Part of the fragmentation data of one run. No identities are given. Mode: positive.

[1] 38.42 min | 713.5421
[209.0733,152]|[271.0702,1000]|[289.0071,118]|[363.0343,767]|[364.1299,57]|[465.4713,117]|[527.4488,742]|[528.6528,180]|[545.5691,252]|[546.5872,70]|[559.6283,55]|[601.5549,221]|[602.6326,87]|[681.5301,521]|[682.6945,86]|[695.6402,342]|[696.5897,90]|[711.5237,51]

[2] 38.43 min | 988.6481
[271.1112,17]|[363.1391,131]|[641.4396,182]|[643.4709,776]|[644.5182,77]|[711.5300,53]|[713.5627,1000]|[714.6368,17]|[957.7380,15]|[971.6734,10]

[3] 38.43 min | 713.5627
[191.1718,12]|[209.1288,101]|[253.1116,14]|[271.0592,703]|[289.0536,111]|[363.1131,495]|[465.5488,96]|[527.5989,511]|[545.5787,210]|[559.5784,36]|[601.6304,238]|[619.6321,28]|[621.5081,14]|[639.5497,16]|[681.4885,382]|[695.4742,287]|[711.6109,52]|[713.5671,1000]

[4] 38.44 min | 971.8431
[231.0243,29]|[249.0771,179]|[803.8038,37]|[804.7030,12]|[937.8340,32]|[939.7173,470]|[940.8275,111]|[951.8393,76]|[953.1098,120]|[953.7663,1000]|[954.6936,232]

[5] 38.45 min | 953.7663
[217.0024,109]|[231.1309,138]|[248.9995,1000]|[427.7318,39]|[435.4417,54]|[491.5560,33]|[519.5374,38]|[529.3597,387]|[530.3272,37]|[585.5479,387]|[586.4320,31]|[599.4629,341]|[603.3555,86]|[653.6004,33]|[655.4869,211]|[656.5005,34]|[673.5081,105]|[723.8398,33]

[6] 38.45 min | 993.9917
[271.0813,541]|[643.4586,416]|[644.4583,167]|[645.5599,101]|[713.5511,1000]|[714.5601,381]|[715.6260,194]|[745.8434,291]|[746.8253,237]|[825.8416,571]|[826.8260,243]|[881.8613,296]|[882.9160,158]|[961.8348,564]|[962.8887,291]|[975.9464,294]|[976.9013,145]|[991.8830,505]

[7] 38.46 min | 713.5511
[271.1603,1000]|[289.1566,197]|[363.0814,181]|[465.4624,98]|[527.6288,917]|[528.5657,200]|[529.2874,76]|[545.5154,153]|[546.6360,94]|[601.5305,179]|[602.6543,223]|[621.6347,67]|[681.6151,698]|[682.4650,221]|[683.5558,95]|[695.5723,284]|[696.6058,152]|[697.7028,147]

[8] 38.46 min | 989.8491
[271.0280,31]|[363.0928,177]|[641.4464,237]|[642.6487,86]|[643.4879,724]|[644.4543,183]|[645.4163,15]|[711.5373,59]|[713.4878,1000]|[714.5081,260]|[957.8193,15]|[959.7261,14]|[971.8464,13]

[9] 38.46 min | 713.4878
[177.0077,37]|[209.1392,117]|[271.0423,1000]|[289.0921,166]|[363.2058,832]|[364.1335,31]|[527.4590,693]|[528.4194,186]|[545.5992,218]|[546.5224,46]|[559.6231,88]|[601.5703,288]|[602.6104,62]|[681.4722,505]|[682.5460,113]|[695.4905,302]|[696.5230,103]|[711.7411,45]

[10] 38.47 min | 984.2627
[331.0067,371]|[451.4843,140]|[595.5143,128]|[637.4007,150]|[643.4717,312]|[914.7388,131]|[922.7864,128]|[928.7369,497]|[929.7893,167]|[938.7243,133]|[946.7220,628]|[947.8261,233]|[950.7187,132]|[964.7634,1000]|[965.7183,931]|[966.6612,677]|[967.8257,318]|[981.9267,521]

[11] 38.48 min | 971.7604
[217.1049,10]|[231.1010,28]|[249.0981,167]|[803.8232,22]|[937.6975,32]|[939.7532,454]|[940.8757,66]|[951.6487,66]|[953.6909,1000]|[954.7747,170]

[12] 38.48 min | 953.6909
[217.2085,96]|[231.1046,231]|[249.1597,1000]|[357.4052,80]|[407.4973,224]|[435.4565,45]|[449.5433,86]|[491.4794,40]|[529.3847,439]|[571.5499,54]|[585.5110,585]|[586.4805,56]|[599.5430,354]|[600.4608,46]|[603.5179,206]|[655.5822,228]|[673.4413,284]|[723.4566,57]

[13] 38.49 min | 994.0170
[271.0238,488]|[289.1199,84]|[643.4879,481]|[644.4736,234]|[713.5195,1000]|[714.4922,474]|[715.6177,268]|[745.8538,322]|[746.9265,177]|[825.8956,531]|[826.8289,281]|[881.8442,266]|[882.9078,134]|[961.7433,567]|[962.8162,277]|[975.8184,274]|[976.8592,165]|[991.9231,460]

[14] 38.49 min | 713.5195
[209.2186,99]|[271.1049,897]|[272.1531,84]|[289.1251,243]|[363.1304,127]|[364.2257,65]|[465.4663,120]|[527.4698,736]|[528.5452,419]|[545.4767,254]|[546.5362,96]|[601.5654,381]|[602.5503,103]|[681.5453,605]|[682.6065,168]|[695.6198,332]|[696.5626,135]|[713.5297,1000]

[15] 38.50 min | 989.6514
[271.0981,20]|[363.1160,180]|[641.3820,233]|[642.5897,57]|[643.5190,670]|[644.5414,144]|[645.5502,14]|[711.5031,56]|[713.4757,1000]|[714.4669,250]|[957.7236,17]|[971.8837,10]

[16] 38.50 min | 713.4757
[209.0127,117]|[271.0308,978]|[289.0228,109]|[363.0628,865]|[364.1392,49]|[465.4849,90]|[527.4890,692]|[528.4951,136]|[545.5075,291]|[546.4279,50]|[559.5267,67]|[601.5460,335]|[681.5676,538]|[682.5776,109]|[695.5683,281]|[696.5496,94]|[711.5940,60]|[713.4809,1000]

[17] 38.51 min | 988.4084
[271.0743,20]|[363.1481,151]|[639.5224,13]|[641.3491,195]|[643.5200,676]|[644.5192,80]|[645.3823,12]|[711.4943,51]|[713.5461,1000]|[714.5724,17]|[957.7040,15]

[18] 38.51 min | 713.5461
[177.0703,20]|[209.0932,52]|[253.0805,25]|[257.0311,16]|[271.1074,1000]|[289.1234,114]|[363.1141,876]|[527.5911,915]|[528.6589,53]|[545.5820,318]|[559.6823,45]|[601.6159,344]|[619.6417,34]|[639.4980,24]|[681.5482,654]|[682.5184,20]|[695.6069,482]|[711.5810,104]

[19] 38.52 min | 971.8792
[231.1468,31]|[249.1646,168]|[803.6993,35]|[937.7817,29]|[939.7564,437]|[940.8376,93]|[951.7271,72]|[953.7457,1000]|[954.7095,239]

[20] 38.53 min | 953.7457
[217.0627,107]|[231.1171,188]|[249.1217,1000]|[291.1893,29]|[305.2519,36]|[319.3462,70]|[407.4725,176]|[449.4441,63]|[529.3291,357]|[571.5695,29]|[585.3605,546]|[586.4410,66]|[599.4646,334]|[603.4537,233]|[655.6396,260]|[673.6093,167]|[723.8867,44]|[921.5899,51]

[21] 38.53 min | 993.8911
[271.0118,428]|[643.5554,485]|[644.4953,168]|[645.5071,84]|[713.5503,1000]|[714.5636,442]|[715.5986,244]|[745.9297,292]|[746.9233,143]|[825.9294,481]|[826.8285,247]|[881.8398,235]|[882.8816,117]|[961.7795,473]|[962.8478,274]|[975.9268,253]|[976.8824,146]|[991.9304,397]

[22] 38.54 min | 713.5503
[271.0684,1000]|[289.0738,195]|[363.2111,94]|[364.3401,92]|[365.1913,80]|[527.4903,766]|[528.4706,300]|[545.6162,277]|[546.6275,156]|[559.4841,76]|[601.5899,283]|[602.6174,72]|[619.5391,84]|[681.4843,714]|[682.4693,329]|[683.4760,79]|[695.5411,322]|[696.6618,67]

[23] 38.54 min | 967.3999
[249.0253,173]|[271.1876,47]|[315.0713,1000]|[616.3114,63]|[617.2380,56]|[621.4767,35]|[673.5600,89]|[675.8105,63]|[691.4813,154]|[797.8308,50]|[935.7244,584]|[936.8435,291]|[947.6948,89]|[948.7790,56]|[949.8178,460]|[950.7422,63]|[964.9576,91]|[965.8306,381]

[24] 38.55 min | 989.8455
[271.1030,26]|[363.1643,211]|[364.1843,16]|[639.6700,11]|[641.4244,276]|[642.4244,67]|[643.4934,737]|[644.4968,188]|[645.5341,19]|[711.5135,78]|[713.5480,1000]|[714.5221,305]|[957.7426,15]

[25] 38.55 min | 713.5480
[209.0961,116]|[271.0290,909]|[289.0760,132]|[363.0406,1000]|[364.1057,57]|[465.5549,89]|[466.5715,44]|[527.5987,727]|[528.5921,158]|[545.5524,238]|[546.5449,52]|[559.5463,50]|[601.6052,255]|[602.6666,49]|[681.5666,463]|[682.5895,120]|[695.6022,317]|[711.4785,62]

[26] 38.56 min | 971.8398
[231.0853,28]|[249.0101,155]|[803.8131,35]|[937.9005,29]|[939.2114,59]|[939.8184,382]|[940.8146,74]|[951.8386,76]|[953.6562,1000]|[954.7150,165]

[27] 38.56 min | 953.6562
[217.0178,54]|[231.0585,122]|[249.0522,1000]|[337.3248,168]|[435.4257,51]|[449.5034,72]|[519.5543,44]|[529.4853,455]|[530.5316,30]|[571.4896,54]|[584.8518,36]|[585.4660,435]|[586.4425,32]|[599.4016,350]|[603.5054,152]|[655.5102,245]|[673.3599,172]|[723.6121,42]

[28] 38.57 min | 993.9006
[271.0121,302]|[643.4966,333]|[644.4971,117]|[713.5085,691]|[714.5327,347]|[715.5839,204]|[745.9789,179]|[746.9070,108]|[825.9290,297]|[826.8707,164]|[881.9352,148]|[882.8997,91]|[961.8425,302]|[962.7922,166]|[975.7492,195]|[976.8290,99]|[991.8777,302]|[993.8906,1000]

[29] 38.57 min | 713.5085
[209.1359,69]|[271.0369,1000]|[272.1529,101]|[289.1160,107]|[362.9811,176]|[364.1304,85]|[527.4299,479]|[528.5567,259]|[529.5946,71]|[545.4446,212]|[546.6005,93]|[601.6281,219]|[602.5771,159]|[681.4976,444]|[682.5340,158]|[683.6380,140]|[695.6169,172]|[696.7195,126]

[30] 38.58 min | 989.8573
[270.9955,20]|[363.0636,239]|[364.1368,13]|[639.4054,13]|[641.5088,287]|[643.3740,763]|[644.4171,173]|[645.4467,16]|[709.5812,10]|[711.4408,81]|[712.4484,22]|[713.5152,1000]|[714.5880,248]|[957.8084,14]

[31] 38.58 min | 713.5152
[209.1464,136]|[271.1013,1000]|[289.0387,137]|[345.1832,26]|[363.0375,988]|[465.5602,88]|[527.5256,660]|[528.5751,155]|[545.4877,281]|[546.4338,65]|[559.5596,61]|[601.5561,265]|[602.6523,95]|[681.5222,500]|[682.5558,135]|[695.5548,299]|[696.6208,61]|[711.4694,46]

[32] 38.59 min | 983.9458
[331.0452,933]|[621.4507,553]|[637.5283,607]|[691.5228,243]|[726.7500,213]|[727.7977,231]|[922.2652,268]|[928.6530,568]|[935.6992,327]|[946.7752,692]|[947.7895,544]|[951.6485,233]|[952.7693,214]|[964.4670,864]|[965.2457,516]|[965.8643,1000]|[966.7276,454]|[981.8174,731]

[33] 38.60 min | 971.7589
[231.1835,20]|[249.0484,159]|[803.7628,25]|[937.7238,31]|[939.7064,467]|[940.8489,62]|[951.7165,74]|[953.6597,1000]|[954.7480,152]

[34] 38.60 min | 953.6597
[216.9958,55]|[231.0502,124]|[249.0409,1000]|[253.2857,35]|[337.4059,188]|[357.3895,48]|[427.4802,38]|[529.3963,388]|[585.4418,433]|[586.4343,42]|[599.4232,369]|[600.6088,32]|[603.3276,239]|[655.5319,278]|[656.6049,47]|[673.5193,147]|[723.6599,59]|[921.5876,31]

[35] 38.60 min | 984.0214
[331.0259,997]|[621.4847,535]|[637.5532,327]|[643.4615,259]|[691.6215,476]|[725.4695,209]|[921.7856,180]|[928.5262,607]|[935.7004,220]|[936.7242,223]|[946.8323,542]|[951.5583,550]|[964.7370,485]|[965.7184,1000]|[966.8837,196]|[967.7578,226]|[973.6779,235]|[981.7795,406]

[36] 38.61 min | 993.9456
[271.0789,394]|[527.6360,79]|[643.4100,485]|[644.4067,226]|[713.5888,1000]|[714.5936,530]|[715.5829,320]|[745.8734,214]|[746.9352,116]|[825.7977,389]|[826.8300,221]|[881.9658,215]|[882.9286,117]|[961.8156,400]|[962.9045,221]|[975.9338,227]|[976.8706,134]|[991.7876,401]

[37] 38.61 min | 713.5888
[209.1625,146]|[271.0526,1000]|[288.9479,105]|[363.2023,212]|[364.1582,137]|[365.0922,133]|[527.4904,507]|[528.6476,214]|[545.4316,249]|[546.4202,105]|[601.6856,175]|[602.6523,99]|[681.6035,495]|[682.6630,162]|[683.6132,68]|[695.5905,330]|[696.5829,219]|[713.5883,808]

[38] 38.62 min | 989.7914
[271.1287,24]|[363.1298,243]|[364.1834,11]|[639.4523,22]|[641.4773,296]|[643.3187,778]|[644.4222,160]|[645.4980,21]|[711.3988,90]|[712.4510,24]|[713.5292,1000]|[714.5489,266]|[957.7440,12]

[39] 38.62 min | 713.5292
[209.0487,132]|[271.0381,769]|[289.1332,140]|[363.1371,1000]|[364.1346,69]|[465.4846,70]|[527.5296,500]|[528.6116,107]|[545.4521,175]|[546.6009,51]|[559.5287,52]|[601.5202,245]|[602.5974,70]|[681.5241,511]|[682.4754,111]|[695.5362,283]|[696.4841,63]|[711.5259,56]

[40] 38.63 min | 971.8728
[217.1079,12]|[231.0318,30]|[249.0808,177]|[803.7546,25]|[937.7916,34]|[939.2583,59]|[939.9061,361]|[940.8733,88]|[951.8125,76]|[953.6415,1000]|[954.7164,204]|[969.7447,10]

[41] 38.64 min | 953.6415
[217.0302,98]|[231.0732,246]|[249.1661,1000]|[253.1570,53]|[304.9636,42]|[355.2820,69]|[357.3373,54]|[449.3590,70]|[505.6580,59]|[529.4564,449]|[571.5096,74]|[585.3900,566]|[599.4565,369]|[603.3814,229]|[655.6630,288]|[673.4511,143]|[674.3842,63]|[723.6461,81]

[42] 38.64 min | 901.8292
[231.0486,22]|[249.0892,209]|[733.7480,39]|[734.8177,10]|[869.6978,463]|[870.6630,195]|[883.6544,1000]|[884.6118,414]

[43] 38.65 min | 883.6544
[217.0437,62]|[230.9776,169]|[249.1380,1000]|[250.1217,36]|[356.9100,20]|[435.3784,56]|[436.3063,17]|[449.4455,30]|[529.4504,715]|[530.5156,126]|[571.4019,26]|[585.4554,537]|[586.4290,125]|[601.5764,28]|[603.5301,197]|[604.5165,35]|[635.5222,18]|[653.7434,42]

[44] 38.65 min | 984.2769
[293.0588,207]|[331.0347,1000]|[332.9567,238]|[341.0541,205]|[363.2307,283]|[618.5858,205]|[621.3848,521]|[637.4938,533]|[643.5639,663]|[691.5579,211]|[928.7355,206]|[929.7244,186]|[946.7194,382]|[951.7971,264]|[964.7039,947]|[965.8185,819]|[966.7907,321]|[981.8372,862]

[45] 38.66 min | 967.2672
[249.0779,55]|[315.0575,1000]|[316.0502,48]|[615.4865,91]|[616.4129,164]|[617.4117,24]|[673.5267,20]|[675.7745,82]|[676.9754,33]|[691.6193,68]|[797.7005,27]|[933.8333,25]|[935.6961,500]|[936.8337,200]|[947.7741,57]|[948.9753,38]|[949.7422,88]|[964.7613,57]

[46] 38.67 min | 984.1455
[293.1915,284]|[330.9794,957]|[341.0909,214]|[363.1827,395]|[621.5685,798]|[637.4083,524]|[643.3648,519]|[691.4793,357]|[921.9494,250]|[928.9191,446]|[946.7183,389]|[947.6868,205]|[951.9846,438]|[963.9650,208]|[965.0173,1000]|[965.8181,785]|[966.6562,325]|[981.7343,788]

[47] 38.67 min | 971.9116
[231.0103,29]|[249.1658,169]|[803.6484,29]|[937.8906,34]|[939.7542,434]|[940.8691,103]|[951.7273,69]|[953.7145,1000]|[954.8322,206]|[969.7647,18]

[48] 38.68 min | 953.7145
[216.9853,101]|[231.0571,209]|[249.1514,1000]|[250.1799,39]|[373.3985,45]|[389.4162,62]|[427.4139,52]|[435.3298,36]|[529.3588,384]|[530.4514,51]|[585.5150,458]|[586.5020,59]|[599.4002,363]|[603.4667,203]|[655.4360,217]|[673.5687,161]|[674.5847,36]|[723.6539,58]

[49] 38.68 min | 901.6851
[231.1199,28]|[249.0184,195]|[733.6237,34]|[734.6540,13]|[869.7339,434]|[870.7006,163]|[883.6902,1000]|[884.6748,363]

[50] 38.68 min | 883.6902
[197.1210,20]|[217.0063,81]|[231.0847,174]|[249.0834,1000]|[319.3439,61]|[355.3488,33]|[435.3365,72]|[449.4080,88]|[529.3964,720]|[530.4799,128]|[571.4068,45]|[585.4012,503]|[586.5846,139]|[603.5085,190]|[604.4430,38]|[653.8004,28]|[852.1445,20]|[865.6323,33]

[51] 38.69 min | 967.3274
[249.1709,37]|[315.0591,1000]|[316.0905,18]|[341.2919,18]|[615.4501,82]|[616.5251,135]|[617.6437,35]|[675.8519,59]|[676.7844,26]|[691.5756,56]|[933.7005,20]|[935.6406,429]|[936.7466,178]|[947.7639,54]|[948.8545,40]|[949.7194,78]|[950.6008,27]|[964.8123,59]

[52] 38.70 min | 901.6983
[231.0255,27]|[249.0615,219]|[529.4946,17]|[733.7133,31]|[869.6843,448]|[870.7532,179]|[883.6603,1000]|[884.6707,430]

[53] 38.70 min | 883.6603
[217.0973,70]|[231.0196,151]|[249.0433,1000]|[250.0587,28]|[337.3970,353]|[357.0147,49]|[435.3558,56]|[449.4599,83]|[491.5928,30]|[529.4289,737]|[530.4506,109]|[571.7908,31]|[585.4661,642]|[586.4767,94]|[603.4598,187]|[604.4392,22]|[653.8591,41]|[851.8597,30]

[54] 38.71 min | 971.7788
[231.0450,31]|[249.0899,171]|[803.7308,23]|[937.7326,32]|[939.6921,414]|[940.7864,67]|[951.7559,72]|[953.7155,1000]|[954.6918,146]|[969.8486,20]

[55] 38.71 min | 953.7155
[230.9644,187]|[249.0819,1000]|[339.2930,58]|[407.4956,194]|[408.7136,37]|[435.4894,63]|[449.5129,71]|[505.5847,54]|[529.4872,341]|[530.5031,46]|[571.4352,42]|[585.4200,450]|[599.4161,321]|[603.3937,189]|[653.5566,36]|[655.5834,396]|[673.5051,102]|[723.5961,51]

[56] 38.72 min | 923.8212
[271.0294,1000]|[289.1468,167]|[457.4333,187]|[458.5325,58]|[625.4893,91]|[675.7853,503]|[676.6981,248]|[755.7750,713]|[756.7729,343]|[757.9324,58]|[811.8251,432]|[812.8120,215]|[813.8506,50]|[891.7654,722]|[892.8290,338]|[893.8693,86]|[905.8184,482]|[906.8763,272]

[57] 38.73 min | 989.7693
[271.0402,32]|[363.1903,320]|[364.1736,16]|[639.5112,30]|[641.3902,363]|[642.3588,84]|[643.4756,695]|[644.4787,187]|[645.4941,28]|[709.4858,21]|[711.5091,109]|[713.5551,1000]|[714.5671,259]|[715.5053,18]|[957.7374,19]

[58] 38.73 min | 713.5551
[177.0230,41]|[209.1203,118]|[271.1237,627]|[289.0453,97]|[363.0739,1000]|[364.1266,41]|[465.4878,88]|[527.5002,626]|[528.6426,120]|[545.4905,202]|[559.5058,63]|[601.5715,183]|[602.5628,52]|[681.5612,418]|[682.5888,114]|[695.5705,211]|[696.4754,83]|[711.3831,43]

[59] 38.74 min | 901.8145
[231.1203,20]|[249.0447,225]|[733.6667,30]|[734.8228,13]|[869.7452,429]|[870.7216,180]|[883.7082,1000]|[884.6538,387]

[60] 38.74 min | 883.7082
[217.0725,62]|[231.1412,190]|[249.0500,1000]|[250.1142,40]|[355.2701,54]|[357.3597,121]|[373.3739,57]|[435.2813,47]|[449.3643,125]|[529.3416,721]|[530.4708,120]|[571.5012,52]|[585.4850,523]|[586.5090,141]|[603.3289,190]|[604.1782,21]|[635.2792,21]|[653.7507,45]

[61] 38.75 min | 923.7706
[271.0379,1000]|[289.1113,154]|[457.5434,242]|[458.5450,72]|[675.7491,485]|[676.7389,270]|[677.8401,58]|[755.7240,882]|[756.7029,370]|[757.6958,77]|[811.7759,411]|[812.8454,221]|[891.7582,912]|[892.7807,388]|[893.8765,76]|[905.8044,467]|[906.8272,261]|[907.9077,67]

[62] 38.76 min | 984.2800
[330.9619,1000]|[332.0575,90]|[333.0234,89]|[363.1017,287]|[619.0217,137]|[637.5208,479]|[641.5728,256]|[643.5529,661]|[691.5527,137]|[941.7793,115]|[946.8754,177]|[951.7141,663]|[952.8494,152]|[964.7866,145]|[965.8012,390]|[966.8918,379]|[981.7415,363]|[982.6182,180]

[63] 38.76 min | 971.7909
[217.0562,11]|[231.0469,23]|[249.0602,151]|[803.7144,32]|[937.7644,39]|[939.7520,431]|[940.8943,58]|[951.7630,62]|[953.7150,1000]|[954.7589,118]|[969.7430,42]

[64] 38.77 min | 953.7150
[217.1345,51]|[231.1284,203]|[249.1348,1000]|[357.2909,50]|[435.3463,45]|[449.3939,85]|[529.3483,428]|[530.3734,44]|[571.4536,33]|[585.5347,366]|[586.6468,54]|[597.4545,33]|[599.5298,389]|[603.4208,170]|[655.4767,149]|[672.9935,31]|[673.6005,118]|[723.5192,51]

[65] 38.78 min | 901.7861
[231.0083,21]|[249.1843,201]|[585.5240,10]|[733.6910,32]|[869.6691,445]|[870.6606,192]|[883.5913,1000]|[884.6662,449]

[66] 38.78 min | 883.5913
[183.0513,20]|[216.9457,66]|[231.0902,151]|[249.1430,1000]|[250.0533,49]|[319.7483,34]|[355.1660,36]|[449.4182,39]|[450.4601,20]|[529.4136,697]|[530.3987,148]|[571.4103,39]|[585.4284,570]|[586.5092,126]|[603.4456,177]|[604.5566,67]|[635.7621,15]|[653.6490,51]

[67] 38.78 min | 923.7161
[271.0479,1000]|[289.0069,127]|[457.3923,206]|[458.3788,53]|[625.5258,76]|[675.8287,549]|[676.8884,185]|[755.7968,877]|[756.8742,334]|[757.8187,92]|[811.9005,470]|[812.7970,191]|[813.8202,53]|[891.7036,847]|[892.7109,338]|[893.7901,89]|[905.7491,464]|[906.7607,209]

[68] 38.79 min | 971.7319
[231.1101,22]|[249.0565,161]|[803.8898,29]|[937.7231,32]|[939.6851,423]|[940.8608,31]|[951.7952,59]|[953.6651,1000]|[954.6147,78]|[969.9260,43]

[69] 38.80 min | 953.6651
[217.0434,53]|[231.1091,207]|[249.0736,1000]|[337.4045,196]|[357.3882,38]|[427.4778,51]|[435.2310,39]|[449.4778,61]|[505.7704,38]|[529.3903,394]|[585.4573,615]|[586.6675,39]|[599.4171,435]|[600.2802,37]|[603.4528,207]|[655.5988,236]|[673.6440,230]|[723.5540,102]

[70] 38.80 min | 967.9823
[248.9849,31]|[314.9626,1000]|[316.0677,41]|[341.1360,29]|[616.4533,24]|[621.5220,16]|[673.5067,19]|[675.8457,82]|[676.9146,44]|[691.4537,130]|[935.8247,405]|[936.7685,203]|[937.6508,50]|[947.7182,17]|[948.8940,30]|[949.7369,77]|[950.9316,15]|[965.7510,65]

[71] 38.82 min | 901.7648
[231.0397,35]|[249.0418,209]|[249.9806,11]|[337.4104,11]|[733.6505,26]|[734.5368,11]|[869.6770,453]|[870.8474,192]|[883.6584,1000]|[884.6902,433]

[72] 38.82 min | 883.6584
[217.0514,77]|[231.0851,115]|[249.0799,1000]|[250.1039,30]|[355.1623,23]|[357.4122,104]|[435.4815,76]|[449.5320,78]|[491.4499,51]|[529.3207,883]|[530.3915,152]|[571.4700,23]|[585.4619,525]|[586.5057,101]|[603.4108,191]|[604.5882,36]|[653.5380,56]|[866.2350,28]

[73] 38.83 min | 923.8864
[271.0018,1000]|[272.0820,58]|[289.0628,142]|[457.5255,225]|[625.4807,59]|[675.7017,440]|[676.8484,208]|[755.7651,815]|[756.6790,344]|[757.6798,94]|[811.7768,434]|[812.8069,283]|[891.7622,955]|[892.7543,426]|[893.9588,107]|[905.7908,500]|[906.8000,230]|[907.8567,55]

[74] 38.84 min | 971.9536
[231.1525,25]|[249.0958,176]|[315.1194,12]|[803.7523,32]|[937.7657,31]|[939.7126,438]|[940.8488,110]|[951.8423,59]|[953.6826,1000]|[954.7703,241]|[969.2350,12]|[969.8396,78]

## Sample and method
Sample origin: Natrarchaeobius chitinivorans
Mass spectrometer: LTQ XL
Material: archaeal biomass lipid extract
Setting: hypersaline lake isolate
Data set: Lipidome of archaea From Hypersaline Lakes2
